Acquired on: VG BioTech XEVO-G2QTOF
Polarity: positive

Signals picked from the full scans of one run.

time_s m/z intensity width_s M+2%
734 399.194 1.4e3 5 -
734 279.094 1.3e3 3 -
739 399.193 1.5e3 16 -
739 361.237 1.3e3 7 -
743 361.236 1.5e3 5 -
745 190.958 1.2e3 15 -
749 406.299 2.3e3 1 -
749 279.094 1.4e3 13 -
753 366.373 1.4e3 3 -
754 102.128 2.1e3 3 -
754 146.981 4.2e3 4 -
755 232.014 1.1e3 3 -
755 144.982 8.6e3 4 -
755 604.515 1.6e3 3 -
758 279.094 1.2e3 10 -
759 406.293 2.2e3 1 -
760 406.296 3.0e3 9 -
762 553.388 1.6e3 3 -
764 383.219 1.1e3 3 -
765 383.226 1.1e3 1 -
765 399.194 4.1e3 3 -
765 188.958 1.1e3 7 -
765 190.958 1.0e3 6 -
766 284.912 3.3e3 0 -
766 313.907 1.3e3 2 -
766 184.986 6.8e4 1 40
766 111.021 4.8e4 1 -
766 139.989 4.0e4 1 -
766 112.018 2.1e4 1 -
766 141.984 1.7e4 1 -
766 143.960 1.2e4 1 45
766 90.508 7.9e3 1 -
766 111.522 5.3e3 1 -
766 99.970 4.5e3 1 44
766 188.979 3.8e3 1 -
766 91.506 3.4e3 1 -
766 125.973 3.2e3 1 -
766 113.018 2.8e3 1 -
766 143.981 2.7e3 1 -
766 98.962 2.0e3 1 -
766 127.968 1.4e3 1 -
766 182.023 1.2e3 1 -
766 190.979 1.2e3 1 -
766 175.121 1.1e3 2 -
766 140.996 2.3e4 1 47
766 112.520 3.2e3 1 -
766 302.899 2.6e3 1 -
766 131.533 1.8e3 1 -
766 954.612 1.6e3 1 -
766 116.071 1.3e3 1 -
766 226.014 1.1e3 1 -
766 959.570 1.0e3 1 -
766 196.065 4.5e3 1 -
766 295.894 1.2e3 1 -
766 613.476 1.0e3 1 -
766 354.935 1.3e3 1 12
766 343.926 1.3e3 2 48
766 223.990 6.5e3 2 5
766 659.365 1.4e3 2 -
766 497.257 1.3e3 2 -
766 613.484 1.1e3 2 16
766 304.893 1.1e3 1 -
766 182.963 4.0e3 3 -
766 178.992 2.5e3 2 -
766 137.965 2.0e3 3 -
766 335.153 1.9e3 1 -
766 130.050 1.8e3 2 -
767 291.891 2.8e3 1 -
767 295.888 1.1e3 1 -
767 293.886 1.9e3 2 -
767 250.865 1.2e3 1 -
767 156.991 2.4e3 2 -
767 115.964 1.6e3 1 -
767 158.987 1.1e3 2 -
767 154.967 1.1e3 2 -
768 195.994 1.8e3 3 -
769 195.994 1.1e3 4 -
771 141.959 2.1e3 6 -
771 241.883 1.0e3 1 -
771 182.986 4.8e3 6 -
772 110.020 4.4e3 5 -
772 89.507 1.0e3 5 -
773 354.839 1.1e3 1 -
774 254.916 2.9e3 3 31
774 258.887 2.4e3 3 -
774 313.815 1.0e3 1 -
774 165.983 1.2e3 4 -
774 341.808 1.1e3 2 -
774 282.911 3.9e3 4 -
774 253.910 1.3e3 1 -
774 213.890 1.3e3 4 -
775 241.885 4.7e3 4 -
777 154.991 4.4e3 12 -
777 184.986 1.1e3 1 -
778 182.986 7.7e3 20 -
778 111.985 1.1e3 5 -
778 128.951 3.7e3 24 -
778 169.978 3.4e3 14 -
778 89.507 1.3e3 7 -
780 96.961 1.2e3 16 -
780 130.967 5.3e3 18 -
780 171.993 2.9e3 5 -
781 158.962 1.2e4 19 -
781 199.988 1.6e3 11 -
781 186.957 4.7e3 22 -
782 159.965 1.1e3 8 -
783 156.966 1.0e3 5 -
787 159.965 1.1e3 3 -
787 258.887 1.1e3 5 -
787 113.964 3.1e3 29 -
793 159.965 1.0e3 2 -
800 141.959 6.6e3 58 -
837 182.985 1.2e3 12 -
848 182.986 1.2e3 8 -
851 135.945 1.2e3 24 -
